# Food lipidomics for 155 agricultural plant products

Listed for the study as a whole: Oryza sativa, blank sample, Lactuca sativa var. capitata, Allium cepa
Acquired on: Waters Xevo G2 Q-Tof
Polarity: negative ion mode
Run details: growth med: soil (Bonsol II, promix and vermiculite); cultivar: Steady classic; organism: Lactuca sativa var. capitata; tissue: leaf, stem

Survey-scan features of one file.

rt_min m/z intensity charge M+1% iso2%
0.10 109.038 9.7e2 - - -
0.16 176.844 7.6e2 - - -
0.23 146.965 1.2e3 - - -
0.24 339.053 2.4e3 - - -
0.24 162.940 7.7e2 - - -
0.25 341.110 5.8e3 1 19 -
0.26 179.055 2.1e3 - - -
0.26 113.024 1.6e3 - - -
0.26 101.022 9.8e2 - - -
0.26 128.960 8.6e2 - - -
0.26 112.987 3.0e3 - - -
0.26 429.119 1.2e3 - - -
0.26 143.034 9.1e2 - - -
0.26 715.206 8.8e2 1 39 -
0.27 409.128 2.1e3 1 31 -
0.27 715.197 8.3e2 - - -
0.27 581.168 6.5e3 1 33 11
0.27 257.082 2.3e3 1 22 -
0.27 101.026 8.1e2 - - -
0.27 295.083 7.7e2 - - -
0.28 219.051 1.2e3 - - -
0.28 151.041 7.4e2 - - -
0.29 347.036 7.2e2 - - -
0.29 173.009 7.5e3 1 13 -
0.29 142.998 5.2e3 - - -
0.29 129.019 8.3e2 - - -
0.29 175.026 7.9e2 - - -
0.30 129.018 1.7e3 - - -
0.30 219.048 8.1e2 - - -
0.31 193.049 1.4e3 - - -
0.32 137.024 2.6e3 - - -
0.32 339.056 2.4e3 1 15 -
0.32 429.124 8.8e2 - - -
0.33 421.209 1.9e3 - - -
0.33 167.034 1.1e3 - - -
0.33 176.843 8.1e2 - - -
0.34 411.180 1.3e3 - - -
0.34 438.200 1.2e3 1 26 -
0.35 180.838 7.5e2 - - -
0.37 178.842 1.3e3 - - -
0.38 327.218 1.2e3 1 17 -
0.38 329.235 8.7e2 - - -
0.41 180.923 1.5e3 - - -
0.41 134.864 7.3e2 - - -
0.43 182.920 7.4e2 - - -
0.44 213.149 1.4e4 1 16 -
0.44 132.868 9.0e2 - - -
0.50 211.132 8.8e2 - - -
0.51 178.840 1.0e3 - - -
0.59 178.843 1.2e3 - - -
0.59 109.040 7.7e2 - - -
0.62 210.949 7.2e2 - - -
0.63 176.844 7.2e2 - - -
0.68 210.948 7.3e2 - - -
0.76 176.845 8.2e2 - - -
0.83 178.842 1.5e3 - - -
0.86 187.862 8.4e2 - - -
0.92 176.842 9.1e2 - - -
0.99 176.842 7.9e2 - - -
1.01 109.042 7.4e2 - - -
1.05 176.846 8.2e2 - - -
1.08 162.841 1.1e3 - - -
1.12 178.843 1.1e3 - - -
1.13 178.844 1.3e3 - - -
1.20 293.213 7.7e2 - - -
1.21 176.845 1.1e3 - - -
1.21 293.218 7.4e2 - - -
1.25 210.951 1.0e3 - - -
1.26 721.369 2.7e3 1 35 -
1.26 675.365 1.7e3 1 30 -
1.26 722.372 1.1e3 - - -
1.30 176.845 7.8e2 - - -
1.42 162.840 7.3e2 - - -
1.46 257.177 4.4e3 1 13 -
1.49 771.494 1.1e3 - - -
1.58 513.308 6.3e3 1 36 -
1.59 559.314 2.1e4 1 32 7
1.59 549.285 5.9e3 1 27 34
1.60 576.302 2.9e3 1 30 -
1.60 277.218 1.9e3 - - -
1.64 476.279 1.0e3 - - -
1.68 160.843 7.5e2 - - -
1.70 564.329 1.1e3 1 34 -
1.74 180.840 9.9e2 - - -
1.76 271.192 2.6e5 1 18 2
1.76 199.170 3.0e4 1 14 -
1.76 668.256 3.6e3 - - -
1.76 565.372 3.1e3 1 38 -
1.76 869.510 2.4e3 1 54 24
1.76 432.034 2.4e3 1 20 91
1.76 633.288 2.1e3 - - -
1.76 397.065 2.0e3 1 17 62
1.76 670.254 1.9e3 - - -
1.76 178.842 1.7e3 - - -
1.76 176.844 1.3e3 - - -
1.76 935.540 9.8e2 1 53 -
1.78 436.028 8.5e2 - - -
1.79 485.283 4.6e4 1 35 6
1.86 562.330 8.2e2 - - -
1.87 515.326 8.6e2 - - -
1.89 561.330 2.0e3 1 31 3
1.89 515.320 8.8e2 - - -
1.92 160.841 7.3e2 - - -
1.94 452.282 1.4e3 - - -
2.03 219.848 7.4e2 - - -
2.04 285.208 2.8e4 1 18 2
2.04 103.040 2.3e3 - - -
2.04 199.171 3.3e3 1 17 -
2.07 915.498 1.3e3 1 53 -
2.13 109.041 1.0e3 - - -
2.15 493.295 5.9e3 - - -
2.16 550.352 7.3e2 - - -
2.18 610.373 7.3e3 1 41 9
2.18 600.339 7.4e2 - - -
2.18 180.841 7.2e2 - - -
2.20 178.840 1.4e3 - - -
2.21 563.341 7.2e2 1 32 -
2.23 176.844 1.1e3 - - -
2.27 660.423 1.3e3 1 47 -
2.28 671.470 8.3e2 - - -
2.30 299.223 1.4e4 1 20 -
2.30 227.203 1.2e3 - - -
2.33 753.442 7.1e3 1 47 15
2.33 770.441 3.0e3 1 44 -
2.33 743.413 2.4e3 1 56 57
2.36 676.415 8.3e2 - - -
2.37 109.039 7.7e2 - - -
2.38 277.218 2.1e3 1 15 -
2.38 219.846 7.7e2 - - -
2.41 658.408 9.8e2 1 43 -
2.41 109.041 9.0e2 - - -
2.42 645.415 3.1e3 1 50 12
2.42 783.463 1.0e3 1 20 -
2.43 782.458 1.2e3 - - -
2.44 635.385 8.1e2 - - -
2.46 637.434 7.3e2 - - -
2.47 636.424 2.5e3 - - -
2.47 176.844 9.0e2 - - -
2.49 746.458 1.6e3 - - -
2.51 747.465 8.8e2 1 68 -
2.51 160.842 7.8e2 - - -
2.52 652.421 1.3e3 1 49 26
2.54 313.238 1.9e3 - - -
2.55 313.240 2.3e3 1 28 -
2.55 755.455 1.1e3 1 31 -
2.56 635.392 9.7e2 1 31 -
2.57 634.409 1.0e3 - - -
2.57 695.465 7.7e2 - - -
2.58 162.840 7.3e2 - - -
2.61 851.518 9.8e2 - - -
2.63 784.478 3.9e3 1 42 -
2.66 279.233 2.3e3 1 23 -
2.67 176.844 9.4e2 - - -
2.67 195.814 7.3e2 - - -
2.67 197.811 8.0e2 - - -
2.69 967.559 1.6e3 - - -
2.70 645.416 9.4e2 1 60 -
2.70 968.573 8.0e2 1 25 -
2.72 997.579 1.5e3 - - -
2.72 197.807 9.1e2 - - -
2.73 967.574 1.4e3 - - -
2.73 180.840 7.3e2 - - -
2.77 178.845 1.3e3 - - -
2.78 327.255 2.4e3 - - -
2.79 760.476 3.4e3 1 44 14
2.79 798.495 1.1e3 - - -
2.84 178.842 1.6e3 - - -
2.87 176.840 7.7e2 - - -
2.87 997.575 8.7e2 1 47 -
2.88 197.807 1.1e3 - - -
2.89 255.233 1.1e3 - - -
2.90 856.537 3.6e3 1 53 21
2.91 695.470 7.4e2 1 50 -
2.91 195.811 8.5e2 - - -
2.94 805.514 1.4e3 1 53 -
2.94 868.506 7.4e2 1 73 -
2.94 341.270 2.2e3 1 18 -
2.94 903.481 9.4e2 - - -
2.95 833.512 9.1e2 1 47 -
2.95 826.494 9.1e2 - - -
2.95 836.524 2.1e3 1 35 -
2.95 827.497 9.0e2 - - -
2.95 887.482 7.9e2 - - -
2.95 843.490 7.8e2 - - -
2.96 852.517 2.5e3 1 47 -
2.96 851.518 2.1e3 - - -
2.96 774.492 1.1e3 1 61 -
2.96 835.525 4.3e3 - - -
2.96 825.493 1.9e3 - - -
2.96 693.450 7.2e2 1 42 -
2.97 837.532 8.1e2 - - -
2.97 789.519 1.1e3 - - -
2.99 829.517 7.2e2 - - -
3.03 197.808 1.0e3 - - -
3.03 195.813 7.8e2 - - -
3.05 823.466 1.2e3 - - -
3.06 823.479 1.1e3 1 56 -
3.06 946.598 8.6e2 - - -
3.06 109.040 7.7e2 - - -
3.06 195.809 8.2e2 - - -
3.07 842.555 1.5e3 1 45 15
3.07 824.471 7.3e2 - - -
3.08 858.554 7.9e3 1 40 17
3.10 812.469 8.9e2 - - -
3.11 811.476 1.6e3 - - -
3.12 197.809 9.6e2 - - -
3.12 180.841 8.4e2 - - -
3.14 842.549 9.8e2 - - -
3.15 835.531 1.7e3 1 46 -
3.15 1001.649 7.4e2 - - -
3.15 609.395 1.5e3 - - -
3.16 619.424 6.0e3 1 45 -
3.18 935.462 1.9e3 - - -
3.20 837.485 1.6e5 1 49 22
3.20 355.286 9.2e3 1 24 -
3.22 935.450 1.7e3 - - -
3.24 834.551 3.7e3 - - -
3.24 787.467 1.8e3 - - -
3.24 818.561 9.2e2 - - -
3.25 953.558 1.5e3 - - -
3.26 607.423 6.3e3 1 37 -
3.29 609.397 1.6e3 - - -
3.30 813.485 1.2e4 1 60 -
3.30 619.423 7.9e3 1 45 -
3.30 737.501 9.8e2 - - -
3.31 765.475 1.9e3 - - -
3.34 739.460 7.4e2 1 32 -
3.34 824.547 1.3e3 1 40 -
3.35 801.485 5.1e3 1 35 15
3.36 937.473 1.1e3 - - -
3.37 839.500 7.6e4 1 51 18
3.37 967.564 1.8e3 1 43 -
3.37 938.467 1.3e3 - - -
3.40 621.437 1.7e4 1 40 10
3.40 855.507 3.9e3 1 57 18
3.40 789.480 1.6e3 1 49 -
3.40 369.303 1.5e3 - - -
3.40 613.406 7.9e2 - - -
3.43 955.564 2.8e3 1 48 -
3.43 813.484 2.1e3 1 47 -
3.43 611.408 1.7e3 - - -
3.45 827.496 1.4e3 - - -
3.46 738.507 5.2e3 - - -
3.46 865.512 2.8e3 - - -
3.46 997.560 1.2e3 - - -
3.47 768.489 1.1e3 - - -
3.48 705.447 4.2e3 1 54 -
3.49 815.498 1.4e5 1 50 21
3.49 913.469 9.3e2 - - -
3.52 981.578 2.2e5 1 58 21
3.52 935.572 1.6e4 1 63 22
3.52 996.596 3.2e3 - - -
3.52 998.559 1.9e3 1 56 19
3.52 971.552 7.7e2 1 58 -
3.55 741.471 6.8e4 1 45 -
3.55 841.513 2.3e4 1 53 15
3.55 1486.962 3.5e3 - - -
3.55 1583.981 2.3e3 1 80 42
3.55 831.500 2.0e3 1 51 -
3.55 839.437 1.9e3 - - -
3.58 791.498 5.6e3 1 48 -
3.58 857.518 3.4e3 - - -
3.61 1487.979 9.6e3 1 78 -
3.61 822.529 8.1e3 1 55 -
3.61 957.582 7.2e3 - - -
3.63 743.487 6.4e4 1 46 12
3.63 841.453 2.9e3 1 29 -
3.63 805.507 2.3e3 - - -
3.66 817.515 6.1e4 1 50 -
3.66 707.466 2.6e4 1 48 -
3.66 769.497 2.6e3 - - -
3.66 1440.018 1.5e3 - - -
3.70 983.596 2.7e4 - - -
3.70 985.600 4.1e3 - - -
3.70 1563.009 2.1e3 - - -
3.70 682.454 2.0e3 - - -
3.70 1451.966 1.8e3 - - -
3.73 843.530 7.1e3 - - -
3.73 1519.016 2.8e3 - - -
3.76 819.526 6.5e5 1 50 16
3.76 773.520 1.2e4 - - -
3.76 1596.058 6.6e3 1 46 -
3.76 836.522 4.5e3 - - -
3.76 835.547 2.7e3 - - -
3.79 1521.029 1.3e4 1 48 16
3.79 824.545 1.3e4 1 55 -
3.79 1512.021 1.9e3 - - -
3.83 745.503 4.1e4 1 45 -
3.83 709.480 2.1e4 1 43 13
3.83 736.493 1.3e4 - - -
3.83 683.467 1.1e4 1 43 -
3.83 1492.006 2.8e3 - - -
3.83 794.518 1.9e3 - - -
3.83 1494.014 1.7e3 - - -
3.83 671.465 7.5e2 - - -
3.86 959.595 7.9e4 1 57 -
3.86 719.487 9.7e3 - - -
3.86 913.591 6.5e3 - - -
3.86 1425.037 3.8e3 - - -
3.86 1455.984 1.8e3 1 94 -
3.86 1430.980 1.6e3 1 50 27
3.90 760.558 2.3e4 - - -
3.90 986.618 1.3e4 1 26 -
3.90 714.553 8.7e3 - - -
3.90 795.526 8.0e3 1 46 -
3.90 750.528 2.0e3 1 32 -
3.90 812.518 1.5e3 - - -
3.93 178.841 8.8e2 - - -
3.95 800.546 2.1e4 1 54 15
3.95 722.507 6.2e3 - - -
3.95 1498.046 2.5e3 - - -
3.95 1577.068 7.5e2 - - -
3.99 821.544 7.8e4 1 47 15
3.99 826.563 3.6e4 1 48 13
3.99 712.495 1.0e4 1 42 -
3.99 1464.024 1.6e3 1 34 -
3.99 838.534 1.5e3 - - -
3.99 775.540 1.1e3 - - -
4.02 747.521 3.2e4 1 42 9
4.02 738.510 2.6e4 1 44 13
4.02 686.487 1.3e4 1 27 -
4.02 1433.995 2.9e3 - - -
4.02 767.538 2.5e3 - - -
4.05 1496.035 1.6e3 1 89 -
4.07 961.612 4.0e4 1 60 -
4.07 711.496 8.1e3 - - -
4.07 978.596 1.4e3 - - -
4.07 776.546 1.3e3 - - -
4.11 987.629 9.4e3 1 51 21
4.11 847.567 1.2e3 1 77 -
4.11 699.496 1.0e3 - - -
4.14 773.536 9.9e2 - - -
4.15 802.562 6.1e4 1 48 14
4.15 797.544 1.8e4 - - -
4.15 742.541 1.7e3 - - -
4.15 787.514 9.6e2 - - -
4.17 1467.050 1.5e3 1 49 29
4.17 598.503 7.2e2 - - -
4.20 714.510 4.3e4 1 43 11
4.20 1493.067 4.5e3 1 117 48
4.20 1472.076 1.7e3 1 78 50
4.20 1430.024 1.2e3 - - -
4.21 823.559 3.6e4 1 50 16
4.21 813.534 2.2e3 1 49 42
4.21 837.579 1.1e3 - - -
4.24 600.526 8.1e2 - - -
4.24 949.585 7.6e2 - - -
4.26 828.577 1.7e4 1 49 15
4.26 687.497 6.3e3 1 38 11
4.26 840.557 1.7e3 1 79 -
4.26 1498.076 9.4e2 - - -
4.29 740.524 6.5e3 1 49 16
4.31 963.624 6.6e3 1 55 24
4.31 749.534 6.3e3 - - -
4.31 849.575 1.2e3 - - -
4.31 685.472 7.7e2 - - -
4.34 713.513 3.9e3 - - -
4.34 967.514 9.2e2 - - -
4.34 980.624 7.6e2 - - -
4.36 766.535 1.1e3 1 67 -
4.36 792.525 1.1e3 - - -
4.38 789.528 3.6e3 1 53 43
4.38 816.553 3.6e3 1 66 28
4.38 832.602 1.0e3 - - -
4.39 799.558 2.1e4 1 55 14
4.39 600.522 9.4e2 - - -
4.41 989.641 5.8e3 1 54 18
4.44 956.517 2.3e3 1 29 -
4.46 951.512 3.0e5 1 73 44
4.46 825.573 1.4e4 1 45 16
4.46 965.529 7.7e3 1 93 52
4.46 968.509 4.2e3 1 60 31
4.46 716.522 1.1e3 1 43 -
4.46 1004.482 1.1e3 - - -
4.46 1003.528 8.2e2 - - -
4.49 995.536 2.6e3 - - -
4.49 941.483 1.8e3 1 54 -
4.49 997.538 9.8e2 - - -
4.49 944.492 8.9e2 - - -
4.51 804.573 8.0e3 1 51 12
4.51 990.534 1.9e3 - - -
4.53 804.578 8.2e3 1 50 12
4.55 828.583 1.0e3 - - -
4.57 1011.532 6.7e3 1 94 52
4.57 946.676 8.7e2 - - -
4.60 830.591 1.0e4 1 53 17
4.61 742.539 4.5e3 1 42 -
4.65 768.555 2.1e3 1 31 28
4.66 802.572 4.6e3 - - -
4.66 933.503 1.4e3 1 61 47
4.66 826.560 8.7e2 - - -
4.67 801.573 5.4e3 - - -
4.67 581.526 2.2e3 - - -
4.67 367.359 1.9e3 - - -
4.67 791.544 1.6e3 - - -
4.67 818.563 1.0e3 1 68 -
4.68 769.562 8.9e2 - - -
4.68 856.605 8.2e2 1 51 -
4.68 598.517 1.0e3 - - -
4.70 970.507 1.1e3 - - -
